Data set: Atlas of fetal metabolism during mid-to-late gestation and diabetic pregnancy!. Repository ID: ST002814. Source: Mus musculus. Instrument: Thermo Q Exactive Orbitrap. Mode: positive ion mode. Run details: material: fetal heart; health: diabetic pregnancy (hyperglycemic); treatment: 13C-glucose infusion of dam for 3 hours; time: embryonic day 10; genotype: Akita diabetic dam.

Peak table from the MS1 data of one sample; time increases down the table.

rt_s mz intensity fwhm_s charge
96 336.3110 6.0e5 22 -
96 70.5691 6.0e5 27 -
96 292.2847 5.7e5 19 -
96 498.3644 5.7e5 19 -
96 300.2899 5.6e5 33 -
96 253.2164 5.4e5 22 -
96 420.3686 5.3e5 22 -
96 189.1123 5.1e5 30 -
96 644.4948 5.0e5 16 -
96 300.2536 4.9e5 19 -
96 833.5890 4.8e5 16 -
96 400.3061 4.7e5 19 -
96 352.3213 4.6e5 22 -
96 198.1855 4.5e5 33 -
96 482.4059 4.4e5 19 -
96 542.4284 4.4e5 14 -
96 764.5479 4.3e5 14 -
96 184.1698 4.2e5 33 -
96 279.2323 4.1e5 16 -
96 496.4212 4.0e5 19 -
96 71.0853 3.9e5 11 -
96 580.5309 3.9e5 14 -
96 438.3794 3.8e5 25 -
96 283.2269 3.7e5 14 -
96 456.3531 3.3e5 22 -
98 404.2071 1.2e8 22 1
98 387.1806 3.4e7 22 1
98 316.3212 3.2e7 25 1
98 537.5360 1.6e7 25 1
98 256.2636 1.5e7 27 1
98 298.2742 8.9e6 25 1
98 278.2482 5.7e6 27 1
98 296.2586 5.5e6 22 1
98 535.5202 3.8e6 22 1
98 314.2690 3.2e6 25 1
98 485.3588 2.3e6 22 1
98 509.5045 1.8e6 25 1
98 382.2801 1.4e6 19 -
98 242.1753 1.3e6 33 -
98 668.4536 1.0e6 25 -
98 302.2327 9.7e5 19 -
98 269.2112 9.2e5 22 -
98 285.2061 9.1e5 17 -
98 299.1620 8.7e5 19 -
98 362.2901 8.6e5 19 -
98 304.1757 8.0e5 19 -
98 790.3808 7.8e5 17 -
98 270.2429 7.7e5 19 -
98 280.3162 7.5e5 22 -
98 500.3796 7.3e5 19 -
98 280.3899 7.2e5 19 -
98 340.2697 7.2e5 17 -
98 380.3373 7.1e5 25 -
98 105.0695 7.1e5 22 -
98 511.5207 7.1e5 25 -
98 440.3225 6.9e5 22 -
98 282.2447 6.5e5 25 -
98 267.1957 6.5e5 14 -
98 397.2587 5.4e5 19 -
98 354.2278 4.8e5 17 -
98 247.2423 4.8e5 25 -
98 295.2745 4.7e5 25 -
98 300.2170 4.5e5 17 -
98 310.2590 4.2e5 19 -
98 281.1022 4.1e5 11 -
98 418.2439 3.9e5 19 -
98 331.2847 3.6e5 30 -
98 430.2438 3.3e5 25 -
98 563.4108 3.1e5 28 -
98 350.3267 3.0e5 14 -
101 420.2019 1.2e7 19 1
101 243.1832 1.1e7 25 2
101 283.1178 8.5e6 22 1
101 403.1756 6.9e6 22 1
101 316.2849 5.0e6 27 1
101 316.2120 3.4e6 19 1
101 228.2324 2.3e6 27 -
101 296.1858 2.2e6 19 -
101 294.2429 2.2e6 25 1
101 326.2539 2.2e6 17 -
101 267.1230 2.1e6 25 -
101 272.1860 2.0e6 17 -
101 384.2959 1.9e6 19 1
101 309.2272 1.8e6 17 -
101 324.2382 1.8e6 17 -
101 282.2299 1.5e6 22 -
101 119.0488 1.5e6 22 -
101 442.3380 1.4e6 22 -
101 282.4041 1.2e6 25 -
101 219.1875 1.2e6 17 -
101 434.1812 1.1e6 27 -
101 418.1863 1.0e6 22 -
101 121.0642 9.5e5 22 -
101 544.3408 9.4e5 17 -
101 312.2533 8.9e5 22 -
101 105.0705 8.3e5 22 -
101 171.1017 8.2e5 27 -
101 280.2767 8.0e5 30 -
101 282.1568 7.8e5 16 -
101 280.2152 7.7e5 22 -
